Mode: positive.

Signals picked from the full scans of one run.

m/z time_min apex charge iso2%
264.640 6.79 9.4e3 2 -
467.219 6.79 3.1e3 - -
236.999 6.79 3.1e3 - -
536.370 6.80 1.2e4 - -
485.233 6.80 8.8e3 - -
167.012 6.80 8.5e3 - -
528.276 6.80 5.4e3 1 -
560.381 6.80 5.3e3 1 -
534.390 6.80 4.9e3 1 -
239.966 6.80 4.7e3 - -
438.294 6.80 3.3e3 - -
437.195 6.80 3.2e3 - -
502.373 6.81 8.0e3 1 -
184.002 6.81 6.8e3 - -
185.113 6.81 5.8e3 - -
507.325 6.81 5.6e3 - -
272.933 6.81 3.9e3 - -
226.157 6.81 3.3e3 - -
110.008 6.81 1.1e4 - -
533.386 6.81 9.2e3 - -
463.300 6.82 6.2e3 - -
255.942 6.82 5.5e3 - -
458.346 6.82 4.1e3 1 -
73.532 6.82 3.7e3 - -
143.996 6.83 9.9e3 - -
419.275 6.83 6.6e3 1 -
360.362 6.84 1.9e4 1 -
375.250 6.84 6.4e3 1 -
128.019 6.84 5.2e3 - -
507.268 6.84 5.0e3 - -
523.233 6.84 5.1e3 - -
115.963 6.85 7.3e3 - -
452.530 6.85 1.9e4 - -
447.213 6.85 1.5e4 1 -
313.273 6.85 7.7e3 1 -
516.355 6.85 4.1e3 1 -
470.231 6.85 3.6e3 - -
264.607 6.85 3.3e3 - -
488.240 6.85 3.3e3 1 -
450.354 6.86 7.4e3 1 -
574.387 6.86 5.6e3 - -
722.513 6.86 4.1e3 - -
149.082 6.86 3.9e3 - -
262.120 6.86 3.6e3 - -
494.357 6.87 6.7e3 1 -
520.273 6.88 1.7e4 1 -
518.258 6.88 3.7e3 - -
369.123 6.88 3.2e3 - -
477.227 6.88 1.3e4 - -
261.137 6.88 1.0e4 - -
482.551 6.88 6.5e3 - -
518.252 6.88 4.0e3 - -
538.246 6.88 3.3e3 - -
269.647 6.88 3.3e3 - -
302.615 6.88 3.3e3 - -
330.244 6.89 5.4e3 - -
566.276 6.89 3.5e3 - -
229.139 6.89 4.0e3 - -
631.326 6.90 4.2e3 1 -
524.606 6.90 2.1e4 - -
454.388 6.90 2.0e4 1 -
490.328 6.90 1.5e4 1 6
184.072 6.90 9.7e3 - -
562.327 6.90 6.5e3 1 13
506.360 6.90 5.5e3 - -
364.256 6.90 3.5e3 - -
487.279 6.90 3.3e3 - -
294.186 6.90 3.2e3 - -
608.322 6.91 1.4e4 1 10
323.639 6.91 6.6e3 2 -
290.669 6.91 5.2e3 2 -
609.323 6.91 4.2e3 - -
312.362 6.94 1.2e4 - -
450.286 6.94 4.6e3 - -
225.911 6.94 8.2e3 - -
437.194 6.94 3.5e3 - -
186.981 6.94 3.3e3 - -
400.377 6.95 1.4e4 1 -
117.959 6.95 3.3e3 - -
185.114 6.95 6.2e3 - -
272.936 6.95 3.2e3 - -
428.334 6.96 3.3e3 - -
478.328 6.96 1.1e4 1 -
297.239 6.96 4.0e3 - -
309.203 6.97 1.0e4 - -
627.532 6.97 6.2e3 1 -
184.003 6.97 5.8e3 - -
337.103 6.97 4.0e3 - -
399.769 6.97 4.7e3 - -
413.269 6.97 4.5e3 - -
431.254 6.97 3.5e3 - -
526.311 6.98 1.9e4 1 -
465.209 6.98 7.0e3 1 -
548.295 6.98 6.1e3 1 -
371.162 6.98 4.3e3 - -
688.520 6.98 3.5e3 1 -
787.605 6.98 3.2e3 - -
538.343 6.98 3.1e3 - -
625.390 6.98 6.1e3 - -
564.260 6.98 4.1e3 - -
282.635 6.99 5.4e3 - -
669.415 6.99 3.9e3 - -
508.335 6.99 4.9e3 - -
367.318 6.99 3.6e3 - -
441.187 7.00 1.1e4 1 -
644.494 7.00 4.7e3 1 -
425.425 7.00 7.1e3 - -
329.159 7.00 4.6e3 - -
285.241 7.00 4.1e3 - -
480.402 7.00 3.8e3 - -
338.341 7.01 7.0e3 - -
151.034 7.01 6.9e3 - -
280.094 7.01 3.7e3 - -
566.276 7.02 2.3e4 1 -
808.582 7.02 1.5e4 1 -
572.368 7.02 1.3e4 1 -
448.289 7.02 1.2e4 - -
550.385 7.02 1.2e4 1 -
725.555 7.02 9.4e3 - -
810.593 7.02 7.3e3 - -
583.267 7.02 7.0e3 - -
588.259 7.02 6.4e3 - -
867.540 7.02 6.0e3 1 -
403.232 7.02 5.4e3 - -
727.566 7.02 4.9e3 - -
605.247 7.02 3.5e3 - -
311.602 7.02 3.2e3 - -
302.615 7.02 6.4e3 - -
600.468 7.02 5.4e3 - -
495.242 7.02 4.3e3 - -
620.193 7.02 4.0e3 1 60
399.215 7.02 4.0e3 - -
579.271 7.02 3.7e3 - -
518.255 7.03 1.7e4 - -
421.271 7.03 1.5e4 1 -
760.929 7.03 1.0e4 2 -
493.810 7.03 9.9e3 2 -
290.140 7.03 9.4e3 - -
462.263 7.03 8.6e3 1 -
512.281 7.03 8.4e3 2 -
252.649 7.03 6.6e3 2 -
271.980 7.03 6.3e3 - -
443.250 7.03 5.9e3 - -
940.531 7.03 5.6e3 1 -
958.541 7.03 4.8e3 - -
367.180 7.03 4.6e3 2 -
503.292 7.03 4.5e3 2 -
262.633 7.03 3.9e3 - -
487.914 7.03 3.3e3 - -
464.531 7.03 2.3e4 - -
985.608 7.03 1.5e4 1 26
500.243 7.03 1.3e4 - -
529.252 7.03 6.4e3 2 -
459.218 7.03 5.4e3 - -
486.685 7.03 4.9e3 - -
262.153 7.03 4.4e3 - -
556.444 7.04 4.2e3 - -
781.949 7.04 7.6e3 2 -
531.309 7.05 1.6e4 2 -
541.292 7.05 1.0e4 2 -
370.366 7.05 8.7e3 1 -
500.799 7.05 6.7e3 - -
274.171 7.05 5.4e3 - -
177.957 7.05 5.0e3 - -
532.809 7.05 3.3e3 - -
184.072 7.05 1.7e4 - -
533.307 7.05 8.3e3 2 -
794.989 7.05 6.8e3 2 -
491.794 7.05 5.6e3 2 -
510.770 7.05 4.5e3 2 -
805.026 7.06 2.3e4 2 -
294.187 7.06 1.7e4 2 -
311.163 7.06 9.9e3 2 -
291.646 7.06 8.4e3 - -
283.661 7.06 7.7e3 - -
839.522 7.06 7.6e3 2 -
797.035 7.06 5.6e3 2 -
527.601 7.06 5.1e3 - -
786.999 7.06 3.2e3 1 -
552.330 7.06 2.1e4 2 -
535.357 7.06 1.8e4 2 -
808.027 7.06 1.4e4 2 -
375.213 7.06 7.2e3 3 -
272.659 7.06 4.9e3 - -
312.160 7.06 4.6e3 2 -
847.511 7.06 4.2e3 2 -
289.647 7.06 4.0e3 - -
571.301 7.06 3.6e3 - -
314.028 7.06 3.6e3 - -
593.813 7.06 3.5e3 - -
806.549 7.06 3.4e3 - -
580.291 7.06 3.1e3 - -
323.638 7.07 1.7e4 2 -
530.375 7.07 1.5e4 - -
554.335 7.07 1.4e4 2 -
592.345 7.07 1.1e4 1 21
626.302 7.07 9.4e3 1 23
512.416 7.07 6.6e3 1 -
546.895 7.07 5.6e3 - -
630.303 7.07 5.4e3 - -
585.828 7.07 4.9e3 2 -
388.203 7.07 4.4e3 2 -
553.829 7.07 4.0e3 - -
332.132 7.07 4.0e3 - -
831.034 7.07 3.2e3 2 -
625.312 7.07 1.8e4 - -
646.276 7.07 1.8e4 1 18
291.170 7.07 1.0e4 - -
303.193 7.07 9.6e3 2 -
332.628 7.07 7.1e3 2 -
315.651 7.07 6.4e3 2 -
604.307 7.07 3.5e3 - -
331.622 7.07 3.2e3 - -
333.625 7.07 3.2e3 - -
299.655 7.07 3.2e3 2 -
614.336 7.08 8.7e3 1 -
600.402 7.08 5.2e3 1 -
735.414 7.08 4.7e3 - -
473.345 7.08 4.5e3 - -
427.304 7.08 3.5e3 - -
468.387 7.09 7.0e3 1 -
450.293 7.09 4.1e3 - -
669.424 7.09 3.7e3 - -
429.319 7.10 6.2e3 1 -
570.472 7.10 3.1e3 1 -
488.358 7.11 2.0e4 - -
84.960 7.11 1.1e4 - -
125.086 7.11 7.4e3 - -
406.268 7.11 4.0e3 - -
167.011 7.12 5.8e3 - -
385.291 7.12 4.3e3 - -
297.238 7.12 4.3e3 1 -
142.977 7.13 1.1e4 - -
367.320 7.13 6.9e3 - -
490.332 7.13 5.5e3 1 -
128.019 7.13 4.0e3 - -
724.532 7.13 3.8e3 - -
472.363 7.13 3.3e3 - -
354.286 7.13 3.2e3 - -
530.321 7.13 1.6e4 1 -
273.646 7.13 7.9e3 - -
490.326 7.13 6.6e3 1 -
503.241 7.13 4.1e3 - -
214.917 7.14 8.9e3 - -
419.257 7.14 4.5e3 1 -
503.247 7.14 4.2e3 - -
313.273 7.14 3.2e3 - -
477.250 7.14 3.1e3 - -
634.341 7.15 4.5e3 1 -
311.257 7.15 3.9e3 1 -
294.673 7.15 2.4e4 2 -
550.627 7.15 4.7e3 - -
399.769 7.15 4.7e3 - -
427.308 7.15 4.0e3 - -
472.357 7.15 3.6e3 - -
225.911 7.16 8.0e3 - -
450.312 7.16 6.0e3 1 -
634.335 7.16 5.3e3 1 -
665.470 7.16 5.2e3 - -
465.209 7.16 4.5e3 - -
184.001 7.16 4.8e3 - -
217.104 7.17 6.6e3 - -
143.995 7.17 5.9e3 - -
371.162 7.17 5.6e3 - -
424.183 7.17 4.3e3 - -
100.510 7.17 4.1e3 - -
110.008 7.17 7.8e3 - -
125.087 7.17 7.7e3 - -
413.268 7.17 5.1e3 - -
507.269 7.17 3.6e3 - -
447.197 7.18 9.6e3 - -
186.980 7.18 3.5e3 - -
706.521 7.18 4.6e3 1 -
577.518 7.18 3.9e3 1 -
443.249 7.18 3.5e3 - -
485.109 7.18 3.1e3 1 -
167.986 7.19 3.4e3 - -
325.197 7.20 3.3e3 - -
341.178 7.20 1.9e4 1 -
359.150 7.20 5.3e3 1 -
725.555 7.21 1.7e4 1 -
810.596 7.21 1.2e4 - -
809.583 7.21 1.0e4 - -
285.221 7.21 6.9e3 1 -
665.465 7.21 6.1e3 - -
756.540 7.21 3.9e3 - -
893.554 7.21 3.6e3 - -
574.377 7.21 3.2e3 - -
283.644 7.21 3.1e3 - -
511.297 7.21 5.2e3 - -
484.250 7.22 1.9e4 - -
388.392 7.22 9.3e3 1 -
567.275 7.22 7.3e3 - -
735.416 7.22 5.4e3 1 -
811.588 7.22 3.8e3 - -
496.284 7.22 3.7e3 2 -
604.204 7.22 3.6e3 - -
909.546 7.22 3.4e3 1 -
450.331 7.22 1.1e4 1 -
502.260 7.22 1.1e4 1 -
534.303 7.22 9.5e3 1 -
716.590 7.22 8.3e3 1 26
463.257 7.22 7.5e3 - -
975.607 7.22 7.5e3 1 -
991.604 7.22 4.6e3 1 -
479.241 7.22 4.1e3 - -
507.239 7.22 4.1e3 - -
487.301 7.22 3.2e3 - -
561.248 7.22 3.1e3 - -
392.292 7.23 2.3e4 1 -
477.314 7.23 2.1e4 2 -
469.115 7.23 1.9e4 - -
265.166 7.23 1.1e4 2 -
261.643 7.23 1.0e4 - -
953.622 7.23 9.7e3 1 36
423.286 7.23 9.7e3 - -
478.322 7.23 9.4e3 - -
244.654 7.23 9.4e3 2 -
987.565 7.23 8.5e3 1 54
926.552 7.23 6.6e3 1 21
736.934 7.23 5.6e3 2 -
513.264 7.23 5.1e3 2 -
806.565 7.23 5.0e3 1 -
254.158 7.23 4.3e3 - -
563.278 7.23 3.7e3 - -
813.683 7.23 3.6e3 1 -
443.224 7.23 3.5e3 - -
262.627 7.23 3.5e3 - -
744.589 7.23 3.3e3 1 98
282.143 7.24 8.3e3 - -
504.779 7.24 5.7e3 1 -
274.168 7.24 4.7e3 - -
254.154 7.24 4.2e3 - -
908.540 7.24 3.8e3 - -
717.964 7.24 3.2e3 2 -
604.197 7.24 3.1e3 1 -
457.405 7.25 1.1e4 1 -
283.137 7.25 9.9e3 - -
565.264 7.25 7.5e3 - -
274.171 7.25 4.5e3 - -
273.667 7.25 4.3e3 - -
733.395 7.25 3.9e3 - -
810.591 7.26 1.0e4 1 -
354.296 7.26 6.7e3 - -
274.670 7.26 4.7e3 - -
733.403 7.26 4.2e3 - -
379.284 7.26 3.4e3 - -
802.532 7.26 3.3e3 - -
893.563 7.26 3.3e3 - -
783.567 7.26 2.3e4 - -
867.542 7.26 8.3e3 1 -
727.567 7.26 8.3e3 - -
828.544 7.26 5.2e3 1 -
798.539 7.26 4.6e3 - -
835.663 7.26 4.4e3 1 22
756.550 7.26 4.3e3 - -
374.301 7.27 4.9e3 1 -
283.647 7.27 3.5e3 - -
766.569 7.27 3.4e3 - -
584.229 7.27 3.4e3 - -
445.121 7.27 3.3e3 1 -
485.113 7.27 1.1e4 1 27
482.419 7.27 1.0e4 1 -
477.225 7.27 4.9e3 - -
526.549 7.28 1.1e4 - -
104.106 7.28 7.7e3 - -
496.339 7.28 5.1e3 - -
447.198 7.28 4.8e3 - -
229.142 7.28 4.6e3 - -
752.520 7.28 3.3e3 - -
570.276 7.28 7.2e3 - -
560.372 7.28 3.5e3 - -
279.233 7.29 2.3e4 1 -
582.232 7.29 7.2e3 1 -
317.179 7.29 5.9e3 1 -
335.153 7.29 3.6e3 - -
586.239 7.29 4.4e3 1 -
283.651 7.29 3.2e3 - -
751.407 7.30 5.9e3 - -
538.384 7.30 5.1e3 1 -
214.917 7.30 4.2e3 - -
478.332 7.30 5.5e3 - -
197.173 7.31 1.5e4 - -
265.650 7.31 8.1e3 - -
492.572 7.31 5.0e3 - -
514.326 7.32 2.3e4 1 -
340.392 7.32 8.4e3 - -
530.292 7.32 4.2e3 - -
487.246 7.32 4.0e3 - -
526.428 7.32 3.3e3 - -
515.342 7.32 5.0e3 - -
263.237 7.33 1.9e4 1 -
534.390 7.33 4.4e3 - -
197.622 7.33 3.8e3 - -
460.270 7.33 3.7e3 - -
377.265 7.33 1.8e4 1 -
337.273 7.33 1.7e4 - -
439.234 7.33 1.1e4 - -
355.283 7.33 1.0e4 1 -
536.411 7.33 4.2e3 - -
